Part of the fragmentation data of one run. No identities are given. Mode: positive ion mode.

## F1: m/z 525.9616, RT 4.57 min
strong (>30%): 187.1418 215.1367 229.1523
medium (5-30%): 90.0585 101.0685 107.0616 110.0709 142.1255 147.0710 183.1219 188.1472 215.0910 230.1541 251.1512 261.1368 331.1507 380.1876
weak (<5%): 143.1203 217.0823 225.1161 339.1683 387.1785

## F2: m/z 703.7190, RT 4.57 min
strong (>30%): 200.1372 228.1337 245.1092
medium (5-30%): 104.0531 171.1467 175.1090 221.1674 227.1040 229.1498 246.1127 247.1265 296.1951 304.1664 306.1470 307.1538 342.1842 455.2553 472.2914 583.3176 631.3082 632.3163 653.3896

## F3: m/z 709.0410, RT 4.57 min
strong (>30%): 175.1057 200.1368 228.1309 245.1121
medium (5-30%): 104.0501 120.0772 141.1051 176.1087 190.0672 201.1361 229.1547 231.1632 306.1449 307.1484 342.1786 455.2384 514.2318 583.3104 631.3049 632.2992 632.9730 633.3417

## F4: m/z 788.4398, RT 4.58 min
strong (>30%): 229.1527
medium (5-30%): 187.1424 215.1358 230.1559 316.1807 431.2083 439.2863 788.4310
weak (<5%): 216.1423 440.2939 502.2876 512.2617 530.2786 659.3256

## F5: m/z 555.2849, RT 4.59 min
strong (>30%): 120.0789 219.1488 223.1062 227.1004
medium (5-30%): 121.0801 169.0945 217.1223 220.1508 224.1058 245.1275 247.1397 298.1695 316.1699 318.1740 319.1800 326.1714 343.1854 443.2254 445.2523 471.2219 472.2344 548.2619

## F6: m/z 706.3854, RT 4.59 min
strong (>30%): 200.1387 245.1095
medium (5-30%): 104.0525 169.1333 171.1512 175.1085 189.0644 197.1246 211.1540 227.0968 228.1359 229.1503 230.1140 246.1126 267.1518 268.2057 306.1473 309.6811 325.1935 425.2067 631.3075 682.4114

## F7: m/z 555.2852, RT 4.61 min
strong (>30%): 120.0792 219.1473 223.1048 227.0997 245.1247 247.1406 326.1684
medium (5-30%): 121.0824 183.1501 217.1311 224.1086 226.1109 244.1206 248.1498 316.1619 322.1762 325.1522 327.1662 397.2289 471.2247 472.2317 548.2715

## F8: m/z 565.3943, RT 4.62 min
strong (>30%): 565.3936
medium (5-30%): 84.0434 110.0634 120.0791 156.0762 158.0962 164.1187 175.1169 202.1149 206.0488 219.1491 229.1468 245.1294 265.1412 269.1487 312.1713 364.2373 370.2166 449.2512 517.2447 547.3669 548.2764

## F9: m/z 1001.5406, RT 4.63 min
strong (>30%): 653.3580 654.3599
medium (5-30%): 145.0497 187.1091 245.1153 262.1338 395.2677 584.3203 635.3420 636.3190 638.3511 655.3412 655.3757 734.3435 735.3378 758.1255 842.9897 862.3787 961.5421
weak (<5%): 99.0469 834.4859 843.4789

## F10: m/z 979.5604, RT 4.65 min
strong (>30%): 583.3163 698.3850 699.3819
medium (5-30%): 118.0886 215.1337 226.1157 227.1039 242.1522 244.1256 245.1068 357.2134 422.2160 473.2946 555.3066 584.3251 585.3222 653.3403 681.3617 683.4150 700.3768 797.4521 865.4943

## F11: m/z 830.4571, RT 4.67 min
strong (>30%): 175.1046 200.1362 228.1316 322.1379 583.3166 647.3074
medium (5-30%): 118.0856 201.1386 247.1093 296.1974 323.1432 326.1667 342.1815 421.2046 473.2162 580.8371 584.3231 615.7972 630.3657 630.8688 648.3076 809.4221

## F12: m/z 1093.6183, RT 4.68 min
strong (>30%): 344.1788 926.5031
medium (5-30%): 136.0758 245.1149 246.1110 345.1833 472.2454 527.2422 927.4929 928.4952 976.5604 1025.5498 1052.9188 1087.2118 1088.5669 1090.9089

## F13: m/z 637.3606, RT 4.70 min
strong (>30%): 243.1704
medium (5-30%): 166.0880 187.1066 215.1040 229.1564 244.1693 245.1717 286.1718 323.1421
weak (<5%): 125.0179 181.1168 189.0407 201.1270 211.0883 229.1211 239.1479 307.1164 353.1563 413.2594 458.1862 490.2243 598.3858

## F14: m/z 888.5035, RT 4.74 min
strong (>30%): 229.1518
medium (5-30%): 174.1267 201.1221 215.1477 228.1277 230.1559 231.1548 245.1016 302.1673 365.1340 397.2426 439.2924 481.2914 880.4904 888.4995
weak (<5%): 183.1501 202.0916 263.2460 360.1968 429.2576 498.2554 814.0319

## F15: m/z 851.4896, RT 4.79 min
strong (>30%): 231.1698 437.2050 441.3055 442.3098 550.2793
medium (5-30%): 136.0592 150.0615 183.1427 201.1257 338.1345 367.2312 393.1788 409.2033 424.2773 438.2127 439.1947 551.2833 552.2705 607.3019 742.4578 808.0011 851.4805

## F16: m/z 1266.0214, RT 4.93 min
strong (>30%): 245.1119
medium (5-30%): 246.1125 583.3281 827.4149 828.4418
weak (<5%): 331.1512 344.1964 351.1576 373.1737 374.1761 463.2513 584.3423 638.3542 707.3688 829.4025 999.1483 1033.6232 1127.8660 1169.9961 1171.8693 1249.8715 1266.0074

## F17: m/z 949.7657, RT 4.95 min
strong (>30%): 245.1111
medium (5-30%): 246.1180 373.1728 583.3204 827.4347
weak (<5%): 300.1866 355.1524 374.1814 395.2554 397.2227 453.2475 455.2673 456.2536 463.2548 516.8068 519.2924 585.3145 639.3516 679.3807 828.4312 838.1805 932.7443

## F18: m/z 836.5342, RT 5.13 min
strong (>30%): 429.2602
medium (5-30%): 430.2637 431.2643 447.2690 448.2753
weak (<5%): 353.2444 354.2507 371.2565 836.5432

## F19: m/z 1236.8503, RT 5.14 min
strong (>30%): 424.3035
medium (5-30%): 389.2665 407.2775 425.3076 429.2620 813.5504 814.5520 830.5774 831.5807 835.5307
weak (<5%): 353.2441 371.2521 390.2663 408.2839 426.3093 815.5658 832.5776

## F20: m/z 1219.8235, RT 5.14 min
strong (>30%): 353.2435 389.2649 813.5443 814.5508
medium (5-30%): 354.2434 371.2552 390.2678 407.2745 408.2762 795.5368 796.5370 815.5499
weak (<5%): 335.2353 372.2567 391.2659 777.5504 816.5576

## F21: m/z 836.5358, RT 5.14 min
strong (>30%): 429.2564 430.2601
medium (5-30%): 431.2660 447.2672 448.2694
weak (<5%): 836.5283

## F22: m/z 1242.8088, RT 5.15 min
strong (>30%): 429.2594 835.5374 836.5377
medium (5-30%): 353.2501 408.2815 424.3020 425.3019 426.3084 430.2606 447.2719 815.5438 831.5807 832.5878 833.5773 837.5421
weak (<5%): 389.2712 390.2730 407.2779 813.5438 814.5511 816.5657 839.5405

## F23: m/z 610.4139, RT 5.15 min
strong (>30%): 353.2445 354.2518 371.2570 389.2670
medium (5-30%): 169.0838 171.0977 245.1498 271.1637 335.2340 336.2380 372.2605 390.2722 391.2803
weak (<5%): 179.1461 246.1566 251.1230 253.1590 283.1602 297.1768 311.1988 355.2386 408.2769

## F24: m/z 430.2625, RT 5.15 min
strong (>30%): 189.0230 197.1312 240.1798 353.2520 430.2642
medium (5-30%): 103.0979 105.0715 131.0838 147.1144 157.0996 187.1095 190.9618 213.1253 219.1054 225.1130 253.1982 261.0886 271.1631

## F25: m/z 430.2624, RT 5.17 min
strong (>30%): 198.1365 430.2585
medium (5-30%): 97.0571 111.0773 147.1154 159.1171 163.0393 164.0538 171.0757 177.1253 185.1198 197.1271 209.1304 211.1454 247.1656 288.1855 294.2039 303.0677 307.2257 317.2201 371.2542 424.1689

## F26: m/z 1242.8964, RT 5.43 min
strong (>30%): 426.3201 817.5842 818.5871 834.6086
medium (5-30%): 373.2726 427.3243 819.5897 835.6124 836.6177 839.5662
weak (<5%): 355.2619 374.2784 391.2831 428.3252 431.2732 799.5739 820.5926

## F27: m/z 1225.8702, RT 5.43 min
strong (>30%): 373.2727 817.5806 818.5851
medium (5-30%): 355.2629 374.2768 391.2839 799.5715 800.5740 819.5857
weak (<5%): 356.2655 392.2849 781.5599 820.5887

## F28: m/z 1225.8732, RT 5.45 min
strong (>30%): 373.2722 817.5784 818.5817
medium (5-30%): 355.2618 374.2765 391.2831 799.5686 800.5734 819.5850
weak (<5%): 356.2666 781.5634 801.5750 820.5902

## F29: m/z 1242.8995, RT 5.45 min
strong (>30%): 426.3211 817.5841 818.5868 834.6102
medium (5-30%): 373.2732 427.3242 819.5892 835.6154 836.6169 839.5676
weak (<5%): 355.2624 374.2757 391.2824 428.3268 431.2764 799.5771 800.5734 820.5970

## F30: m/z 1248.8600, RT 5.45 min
strong (>30%): 426.3142 431.2726 839.5579 840.5603
medium (5-30%): 373.2698 427.3211 428.3230 432.2791 817.5721 818.5778 819.5798 820.5858 834.6099 835.6052 836.6052 841.5630 842.5698
weak (<5%): 374.2735 375.2769 433.2770 800.5664 855.5094

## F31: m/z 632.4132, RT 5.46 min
strong (>30%): 355.2628 356.2693 373.2744
medium (5-30%): 223.0927 357.2787 374.2785 428.2669 431.2767 465.2586
weak (<5%): 179.0656 200.1546 225.0681 225.1084 337.2574 392.3809 419.2656 447.2361 448.2536 466.2576 483.2650 614.8918 623.4169

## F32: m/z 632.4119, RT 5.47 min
strong (>30%): 355.2615 373.2702
medium (5-30%): 356.2622 374.2708 431.2808 432.2644 465.2450 483.2500 605.4057
weak (<5%): 207.1328 212.0667 213.1604 223.0956 225.1021 245.1557 266.1115 289.2167 355.1891 367.2169 428.7720 484.2669 624.4026

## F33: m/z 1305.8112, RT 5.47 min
strong (>30%): 489.2321 839.5651 840.5641 897.5231 898.5229 899.5256
medium (5-30%): 431.2712 490.2271 491.2329 841.5627 894.5593 900.5231
weak (<5%): 432.2642 433.2808 842.5760 843.5718 861.5413 862.5845 893.5864 895.5708 901.5325

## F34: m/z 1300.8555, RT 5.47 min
strong (>30%): 839.5624 840.5679
medium (5-30%): 431.2776 489.2337 841.5630 892.5669 897.5276
weak (<5%): 355.2586 432.2729 484.2733 484.3250 842.5753 893.5613 894.5815 898.5143

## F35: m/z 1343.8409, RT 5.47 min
strong (>30%): 839.5645 840.5653
medium (5-30%): 431.2764 841.5677 937.5353
weak (<5%): 842.5297 842.5826 938.5332 1092.5781

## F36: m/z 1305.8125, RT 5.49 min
strong (>30%): 489.2322 839.5613 840.5693 897.5196 898.5233 899.5185
medium (5-30%): 431.2746 432.2757 490.2410 491.2291 841.5723 842.5665 861.5461 862.5479 900.5214
weak (<5%): 492.2396 863.5526 893.5696 894.5707 901.5118

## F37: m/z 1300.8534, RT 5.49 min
strong (>30%): 839.5615 840.5654
medium (5-30%): 431.2776 489.2298 841.5659 893.5619 897.5181
weak (<5%): 432.2758 484.2752 486.2741 818.5898 892.5549 898.5370

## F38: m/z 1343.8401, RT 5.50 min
strong (>30%): 839.5612 840.5617
medium (5-30%): 431.2751 841.5641
weak (<5%): 432.2673 817.5954 842.5591 937.5421 938.5324 1247.8495

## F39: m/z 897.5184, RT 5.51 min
strong (>30%): 489.2344
medium (5-30%): 136.0731 431.2806 432.2802 433.2841 453.2575 490.2359 491.2351 840.5627
weak (<5%): 165.0533 209.0744 219.1459 237.1052 307.1732 454.2652 464.1992 492.2389 546.2243 668.9180 841.5710 861.5357 862.5706

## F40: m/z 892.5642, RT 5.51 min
strong (>30%): 431.2732
medium (5-30%): 235.0972 263.1412 337.1559 342.1568 356.2693 431.5248 432.2762 477.1608 483.1649 483.2193 485.2087 488.0262 489.2466 493.2157 515.2380 651.8877 670.3854 839.5513 840.5602 842.5902 855.5402

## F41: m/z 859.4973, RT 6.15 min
strong (>30%): 369.2756 387.2861 440.3324
medium (5-30%): 370.2796 388.2885 405.2974 423.3066 437.1894
weak (<5%): 337.2511 406.2984 438.1915 441.3334 845.6082

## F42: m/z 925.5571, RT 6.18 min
strong (>30%): 503.2497 504.2440 922.0093 923.0240
medium (5-30%): 129.0979 268.1646 424.3159 445.2855 446.2906 501.2483 504.2876 505.2475 506.2642 507.2136 924.0132
weak (<5%): 97.0642 309.2560 347.1188 449.0964 499.2294 506.1158 921.8101

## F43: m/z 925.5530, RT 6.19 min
strong (>30%): 503.2451 922.0022 923.0128
medium (5-30%): 445.2904 446.2991 504.2499 505.2471 924.0048
weak (<5%): 136.0739 197.0788 271.0498 440.3209 456.1934 506.2532 518.1321 541.2362 921.1708

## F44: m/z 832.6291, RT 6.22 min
strong (>30%): 369.2745 387.2868 445.2891
medium (5-30%): 370.2816 388.2872 405.2962 423.3080 438.1893 440.3378 441.3363 443.2710
weak (<5%): 159.1181 337.2487 389.2887 406.2962 411.2341 424.3196 437.1927 439.2242 463.2912

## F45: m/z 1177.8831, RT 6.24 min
strong (>30%): 357.2767 375.2875 785.5895 786.5914
medium (5-30%): 358.2800 376.2910 393.2982 767.5788 768.5815 787.5943
weak (<5%): 339.2665 359.2836 788.5979

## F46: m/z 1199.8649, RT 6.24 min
strong (>30%): 415.2791 807.5731 808.5765
medium (5-30%): 416.2822 433.2910 809.5800
weak (<5%): 417.2856 434.2932 810.5833

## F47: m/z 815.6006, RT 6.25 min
strong (>30%): 369.2765 387.2875
medium (5-30%): 337.2533 357.2757 370.2792 388.2900 405.2944
weak (<5%): 213.1637 259.1685 319.2372 358.2773 371.2928 375.2891 389.2943

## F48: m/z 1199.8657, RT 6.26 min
strong (>30%): 415.2770 807.5689 808.5726
medium (5-30%): 416.2811 433.2868 809.5738
weak (<5%): 417.2834 434.2908 810.5765

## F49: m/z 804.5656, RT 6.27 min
strong (>30%): 415.2796
medium (5-30%): 357.2762 416.2828 433.2903
weak (<5%): 358.2815 375.2875 410.3219 434.2959 608.4197 608.9221

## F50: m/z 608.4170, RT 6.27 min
strong (>30%): 357.2774
medium (5-30%): 213.1050 215.1629 340.2681 358.2815 359.2771 403.2533 431.2505 449.2762 467.2567 608.4239
weak (<5%): 101.0591 123.0784 129.0555 135.1179 149.1353 181.1265 229.1904 247.1671 339.2666 412.2757 450.2600

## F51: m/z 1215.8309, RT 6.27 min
strong (>30%): 823.5405 824.5440
medium (5-30%): 431.2513 433.2539 825.5420
weak (<5%): 432.2592 826.5423 1215.8303

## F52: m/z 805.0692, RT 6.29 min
strong (>30%): 415.2809
medium (5-30%): 357.2771 416.2835 433.2930
weak (<5%): 358.2823 375.2894 410.3241 413.2644 434.2945 608.4214 608.9250

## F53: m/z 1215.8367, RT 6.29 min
strong (>30%): 431.2534 823.5355 824.5402
medium (5-30%): 432.2558 825.5463 826.5511
weak (<5%): 821.4304

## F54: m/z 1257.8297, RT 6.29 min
strong (>30%): 473.2397
medium (5-30%): 474.2413 475.2365 476.2413 865.5355 866.5361 867.5323
weak (<5%): 808.5694 829.5528 868.5329

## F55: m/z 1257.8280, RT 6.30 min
strong (>30%): 473.2355
medium (5-30%): 474.2421 475.2356 476.2341 865.5280 866.5355 867.5312
weak (<5%): 471.2256 808.5692 829.5547 830.5602 868.5184

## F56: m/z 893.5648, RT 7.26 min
strong (>30%): 487.2536 488.2608 489.2491
medium (5-30%): 490.2595
weak (<5%): 80.9467 140.0672 193.0916 197.0845 207.0966 208.0715 357.1420 364.1932 367.1620 369.1527 425.1909 429.2975 483.2601 485.2720 487.1162 557.2803

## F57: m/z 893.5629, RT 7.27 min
strong (>30%): 487.2564 489.2542
medium (5-30%): 111.0796 123.0425 253.1379 289.1747 485.1945 488.2618 490.2497
weak (<5%): 196.0926 271.0618 283.0858 295.1248 369.1834 427.1326 453.2465 718.4680

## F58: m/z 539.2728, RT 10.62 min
strong (>30%): 282.2748
medium (5-30%): 121.0579 123.0379 132.0791 179.0637 193.0806 199.1397 223.0899 237.1147 253.1389 254.1486 267.1186 279.1157 281.1357 281.2877 283.0970 283.2801 291.1071 299.2978 300.3069 311.1532 339.1451

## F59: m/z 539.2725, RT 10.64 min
strong (>30%): 282.2776
medium (5-30%): 95.0863 110.1039 121.0598 177.0855 181.0807 215.1084 237.1116 253.1385 267.1196 277.1353 279.1176 281.1354 281.2926 283.2754 296.1531 299.3002 300.3004 307.1094 323.1336 349.1613 537.3227

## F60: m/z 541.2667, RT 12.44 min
strong (>30%): 264.2660 265.2704
medium (5-30%): 96.0786 123.0421 151.0696 178.0993 179.0739 181.0816 197.0766 205.0484 221.1152 223.0927 237.1125 238.1135 252.2706 253.1328 282.2807 295.1100 295.1432 297.1295 311.1489 339.1451

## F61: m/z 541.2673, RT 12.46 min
strong (>30%): 264.2731
medium (5-30%): 121.0585 123.0444 165.0545 177.0781 179.0659 181.0803 193.0765 195.0911 209.0600 209.0830 221.1014 222.1178 251.1335 252.2715 265.1290 265.2632 282.2784 295.0828 295.1351 339.1423 349.1911

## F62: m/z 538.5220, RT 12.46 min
strong (>30%): 264.2690
medium (5-30%): 95.0778 163.1063 165.0842 177.0732 179.0627 191.1040 193.0807 209.0636 223.0998 235.1051 237.1002 237.1199 238.1065 251.1300 252.2595 265.2716 266.2746 282.2586 282.2820 293.1137 295.1551

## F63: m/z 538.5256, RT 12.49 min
strong (>30%): 264.2761
medium (5-30%): 123.0506 164.0796 181.0863 193.0861 197.0632 209.0868 221.1293 235.1180 237.1219 237.1494 247.1148 252.2680 256.2790 265.2866 267.0964 282.2787 295.1543 309.1762 312.1604 346.1414 407.2412

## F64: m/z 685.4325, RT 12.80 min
strong (>30%): 685.4398
medium (5-30%): 123.0409 137.0573 179.0601 181.0822 195.0556 195.0802 205.0931 211.0870 222.1228 237.1088 253.0932 267.1156 309.1330 313.1359 325.1567 329.1439 341.1447 351.1686 357.1476 369.1754 382.1800

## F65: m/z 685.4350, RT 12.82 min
strong (>30%): 685.4389
medium (5-30%): 123.0380 137.0623 181.0860 255.1298 325.1605
weak (<5%): 221.1175 225.1060 235.1198 237.1212 251.1201 253.1055 293.1410 310.1332 313.1685 323.1719 326.1533 379.2107 381.2235 385.1716 399.2267 446.2284

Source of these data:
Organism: Mus musculus
MS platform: maXis
Preparation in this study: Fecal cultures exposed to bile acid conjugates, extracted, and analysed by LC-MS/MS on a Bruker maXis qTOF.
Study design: Fecal cultures were incubated with microbially conjugated bile acids (amino acid conjugates of Gly, Ile, Leu, Phe, Tyr) at three concentrations. Blanks, extraction blanks, no-sample wells and unexposed fecal samples serve as controls.
Run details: dose: 50 uM; method: LC-MS maXis; material: fecal culture; treatment: Leu-conjugated bile acid
Data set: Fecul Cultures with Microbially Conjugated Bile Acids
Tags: Bile acid
Accession: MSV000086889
